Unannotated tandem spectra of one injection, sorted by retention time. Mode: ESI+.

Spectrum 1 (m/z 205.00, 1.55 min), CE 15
strong (>30%): 66.895 67.958 85.027 85.031 107.928 118.035 118.854 127.053 138.956 145.104 157.993 162.018 166.060 177.825

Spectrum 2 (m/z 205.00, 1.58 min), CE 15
strong (>30%): 72.968 87.944 99.026 111.072 114.037 127.973 145.049 159.133 160.044 160.085 174.225 187.031
medium (5-30%): 99.858 117.054

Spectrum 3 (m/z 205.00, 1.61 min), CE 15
strong (>30%): 67.922 85.028 86.033 92.017 104.037 116.968 120.032 129.159 136.073 140.065 149.071 160.040 173.209 177.975

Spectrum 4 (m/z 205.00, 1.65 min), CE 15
strong (>30%): 64.890 76.051 85.030 86.032 92.043 115.055 126.056 130.080 145.107 151.030 159.115 159.133 160.041 160.045

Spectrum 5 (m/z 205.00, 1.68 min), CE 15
strong (>30%): 60.080 61.058 62.024 68.935 69.905 71.068 71.945 89.090 114.035 134.083 158.965 162.088 169.809 191.059

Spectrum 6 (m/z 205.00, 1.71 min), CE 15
strong (>30%): 71.069 83.869 134.068 134.971 159.132 159.137
medium (5-30%): 62.023 80.063 87.975 91.004 114.887 126.964 135.999 158.130

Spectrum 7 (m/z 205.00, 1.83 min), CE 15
strong (>30%): 58.020 65.883 84.893 92.921 98.081 99.006 100.032 101.938 114.939 159.134 160.060 176.988 177.065 188.068

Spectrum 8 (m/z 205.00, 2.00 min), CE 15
strong (>30%): 82.067 84.047 84.941 106.027 126.971 131.145 132.969 135.832 138.947 141.034 159.135 160.115 161.066 178.159

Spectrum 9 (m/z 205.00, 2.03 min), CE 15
strong (>30%): 71.088 77.009 86.990 95.013 101.099 127.071 131.155 132.976 134.040 137.074 160.065 163.972 167.078 187.062

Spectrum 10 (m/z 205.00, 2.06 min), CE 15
strong (>30%): 52.079 64.063 69.064 95.087 104.893 109.864 110.113 125.043 131.063 144.921 159.132 187.022 188.860 199.988

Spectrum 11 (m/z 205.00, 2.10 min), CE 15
strong (>30%): 70.993 73.023 87.994 89.982 94.915 100.037 103.961 110.927 113.025 135.008 162.801 181.162 181.977 191.786

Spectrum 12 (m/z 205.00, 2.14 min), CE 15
strong (>30%): 53.958 57.960 82.979 91.110 134.132 136.936 138.961 150.943 157.077 164.205 171.894 176.147 178.989 187.999

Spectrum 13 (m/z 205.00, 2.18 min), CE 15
strong (>30%): 61.047 72.027 77.942 91.053 92.978 98.088 99.941 108.938 124.988 125.094 158.805 173.799 186.204 199.989

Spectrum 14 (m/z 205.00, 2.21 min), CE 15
strong (>30%): 79.035 95.994 119.050 120.119 122.909 133.031 142.031 167.131 173.786 175.787 178.090 178.850 184.929 200.942

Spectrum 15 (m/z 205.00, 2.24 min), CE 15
strong (>30%): 67.027 68.912 73.068 74.927 96.934 101.904 101.988 128.036 140.827 145.933 158.970 167.061 173.152 192.081

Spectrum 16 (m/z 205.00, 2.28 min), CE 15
strong (>30%): 52.946 91.031 94.919 107.890 120.059 127.043 133.030 134.835 143.044 174.900 176.882 178.897 194.789 199.096

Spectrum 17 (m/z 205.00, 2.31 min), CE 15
strong (>30%): 51.916 54.908 56.048 59.920 88.056 103.890 108.898 108.924 128.857 129.868 142.960 150.118 176.983 200.196

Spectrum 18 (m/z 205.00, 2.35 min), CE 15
strong (>30%): 56.005 64.021 65.006 95.048 124.984 126.882 127.118 129.150 148.155 180.933 183.186 184.802 188.175 190.073

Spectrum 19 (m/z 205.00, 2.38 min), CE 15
strong (>30%): 62.093 64.057 77.009 78.969 92.968 98.082 100.025 100.088 103.884 105.097 126.942 142.032 150.174 160.948

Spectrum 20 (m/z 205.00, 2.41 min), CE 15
strong (>30%): 64.988 66.075 70.080 70.084 72.104 90.998 97.865 119.063 159.069 166.794 181.981 187.859 194.773 195.139

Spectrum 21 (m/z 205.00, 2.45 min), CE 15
strong (>30%): 55.005 67.975 71.885 75.069 87.067 95.927 100.021 107.064 117.953 128.165 140.022 178.968 182.233 194.149

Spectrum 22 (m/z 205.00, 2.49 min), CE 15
strong (>30%): 55.085 62.955 66.090 70.029 77.942 99.944 115.993 119.037 124.926 128.904 130.998 160.061 185.085 200.955

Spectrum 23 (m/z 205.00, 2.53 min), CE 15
strong (>30%): 60.978 70.011 74.042 75.087 85.072 100.029 100.855 100.900 103.856 103.896 110.127 151.106 188.797 197.036

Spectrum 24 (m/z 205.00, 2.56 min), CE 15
strong (>30%): 63.021 65.045 66.020 81.044 118.135 130.962 134.064 157.168 162.054 163.971 171.069 183.191 189.103 195.997

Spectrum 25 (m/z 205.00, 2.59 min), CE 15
strong (>30%): 60.909 64.059 68.945 70.064 71.066 74.060 96.131 103.087 116.914 120.032 121.992 132.963 159.054 187.088

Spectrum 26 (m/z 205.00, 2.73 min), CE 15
strong (>30%): 85.029
medium (5-30%): 65.990 100.960 107.051 120.033 127.040 134.059 145.000 165.052 172.167 173.938 181.198 189.983 199.064

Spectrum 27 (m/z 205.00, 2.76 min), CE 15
strong (>30%): 65.084 66.040 67.099 71.000 85.029 93.859 99.045 100.025 102.968 115.055 134.062 155.168 174.102 176.153

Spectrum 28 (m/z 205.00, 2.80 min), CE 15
strong (>30%): 68.987 74.930 93.919 100.021 106.065 108.960 132.050 157.071 157.079 172.942 177.069 181.979 193.008 193.072

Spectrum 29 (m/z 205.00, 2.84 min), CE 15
strong (>30%): 50.935 57.986 73.893 76.039 97.876 119.017 119.858 130.064 131.065 137.825 157.075 159.082 182.036 199.989

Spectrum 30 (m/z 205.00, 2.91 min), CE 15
strong (>30%): 67.975 78.008 92.117 95.008 108.936 130.064 131.050 143.896 157.077 159.077 182.067 188.973 191.059 203.046

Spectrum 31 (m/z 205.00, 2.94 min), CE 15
strong (>30%): 51.940 55.017 66.924 89.068 92.879 109.035 115.056 132.952 134.979 159.069 163.051 164.926 187.058 199.998

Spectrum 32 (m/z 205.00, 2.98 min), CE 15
strong (>30%): 65.008 65.098 71.012 71.938 90.915 92.915 102.021 110.061 118.896 125.087 135.010 157.093 162.104 181.105

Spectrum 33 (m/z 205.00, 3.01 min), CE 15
strong (>30%): 68.879 70.063 108.890 123.032 126.087 132.051 144.046 147.981 148.850 159.859 160.115 167.010 187.028 199.987

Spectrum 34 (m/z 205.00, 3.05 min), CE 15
strong (>30%): 51.953 60.941 61.029 63.974 71.074 83.932 90.114 98.014 114.957 144.048 173.787 181.979 186.078 190.076

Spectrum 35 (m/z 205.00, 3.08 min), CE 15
strong (>30%): 61.075 78.009 102.866 112.125 129.977 132.870 134.059 136.137 138.082 138.935 151.166 181.984 196.814 201.168

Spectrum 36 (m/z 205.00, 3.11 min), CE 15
strong (>30%): 51.937 52.036 70.072 71.896 82.051 92.044 94.989 99.047 120.035 129.131 132.044 163.207 163.968 175.970

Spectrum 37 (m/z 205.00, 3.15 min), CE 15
strong (>30%): 90.882 114.986 123.925 135.165 136.926 140.139 143.002 177.935 179.902 181.934 183.885 186.810 199.993 199.998

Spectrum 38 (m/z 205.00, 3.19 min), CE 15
strong (>30%): 70.964 81.935 87.876 91.995 95.861 108.972 120.033 135.026 135.117 138.008 167.208 181.976 191.024 199.994

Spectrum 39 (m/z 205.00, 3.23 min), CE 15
strong (>30%): 74.065 79.006 86.926 88.959 103.947 122.130 126.003 127.081 132.050 143.015 180.789 181.218 181.975 199.137

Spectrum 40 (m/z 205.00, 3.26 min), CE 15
strong (>30%): 56.071 58.042 77.904 86.075 128.089 129.949 140.904 162.987 164.070 171.914 182.971 183.183 186.861 196.801

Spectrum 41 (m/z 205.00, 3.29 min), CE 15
strong (>30%): 55.018 90.010 93.055 97.943 100.024 106.953 119.966 123.128 131.020 152.104 167.205 175.096 176.106 181.000

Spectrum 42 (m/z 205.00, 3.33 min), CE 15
strong (>30%): 55.009 68.021 71.000 76.004 79.958 80.914 102.024 105.104 120.880 137.011 139.840 177.052 179.176 183.799

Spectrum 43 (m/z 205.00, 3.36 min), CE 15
strong (>30%): 51.934 94.982 102.134 115.095 126.122 127.164 127.850 136.822 161.054 164.991 165.072 167.796 172.138 184.984

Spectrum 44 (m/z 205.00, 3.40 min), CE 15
strong (>30%): 68.027 71.884 74.954 81.084 92.039 99.043 104.931 108.056 114.052 120.032 124.954 125.154 159.053 190.881

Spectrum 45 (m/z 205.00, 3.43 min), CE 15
strong (>30%): 50.944 73.952 111.054 114.900 121.047 148.024 180.992 181.979 195.089
medium (5-30%): 81.880 84.065 120.033 122.958 129.005

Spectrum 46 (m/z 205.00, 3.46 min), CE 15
strong (>30%): 65.931 81.944 99.072 102.966 118.035 123.114 133.067 140.007 163.004 165.005 181.979 182.082 186.813 200.995

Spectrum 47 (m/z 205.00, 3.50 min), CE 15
strong (>30%): 69.046 73.912 78.067 89.878 93.867 97.043 101.905 115.056 120.034 134.063 163.974 166.907 185.986 186.773

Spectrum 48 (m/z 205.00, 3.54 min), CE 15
strong (>30%): 81.922 91.086 95.079 111.954 125.939 131.148 136.945 138.874 138.987 149.119 161.809 199.990 200.808 200.925

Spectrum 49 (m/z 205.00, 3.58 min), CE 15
strong (>30%): 53.048 68.078 102.024 120.033 126.994 131.906 140.984 144.832 177.939 179.809 181.789 184.119 187.917 199.066

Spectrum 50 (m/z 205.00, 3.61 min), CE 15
strong (>30%): 66.006 74.070 75.103 76.930 91.859 124.158 130.112 130.923 138.032 139.983 144.048 166.031 183.890 190.013

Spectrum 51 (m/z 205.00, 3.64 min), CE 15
strong (>30%): 80.937 88.979 104.973 105.952 109.905 112.904 121.881 147.939 150.108 167.873 173.222 179.812 190.244 194.224

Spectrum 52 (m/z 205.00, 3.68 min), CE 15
strong (>30%): 56.019 79.878 98.885 100.029 107.050 110.068 131.965 132.154 134.057 136.052 137.054 140.121 161.177 194.938

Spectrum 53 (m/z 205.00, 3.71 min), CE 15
strong (>30%): 63.057 68.896 69.030 80.957 104.874 110.925 134.880 135.867 145.935 166.060 176.217 179.046 180.232 199.992

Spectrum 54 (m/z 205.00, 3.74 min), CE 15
strong (>30%): 71.096 75.920 76.100 85.029 102.124 103.035 104.059 108.056 124.929 131.017 150.988 163.969 170.149 173.984

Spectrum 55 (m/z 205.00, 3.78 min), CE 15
strong (>30%): 68.060 77.931 100.098 116.943 158.967 165.802 166.011 172.206 173.108 174.194 178.006 181.155 190.151 190.174

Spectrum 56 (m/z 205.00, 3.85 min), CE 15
strong (>30%): 66.954 69.045 73.014 112.144 133.127 136.923 138.074 158.972 162.046 162.057 164.121 173.023 176.174 193.168

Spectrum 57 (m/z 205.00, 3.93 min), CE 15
strong (>30%): 83.874 94.110 100.024 107.872 113.060 130.065 131.889 134.046 155.152 159.063 177.022 182.070 187.025 188.982

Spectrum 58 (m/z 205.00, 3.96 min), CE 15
strong (>30%): 51.010 67.100 69.911 73.911 79.999 88.040 103.851 105.082 120.032 132.928 132.941 134.930 135.832 137.068

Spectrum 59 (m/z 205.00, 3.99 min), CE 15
strong (>30%): 61.944 69.013 77.994 97.133 99.050 108.067 127.102 127.908 165.100 165.120 172.039 182.173 183.022 186.181

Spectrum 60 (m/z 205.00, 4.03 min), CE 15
strong (>30%): 53.021 67.033 68.028 68.039 90.980 92.888 94.958 99.067 153.006 157.033 161.993 170.029 178.098 195.081

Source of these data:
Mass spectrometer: Waters SYNAPT G2-S
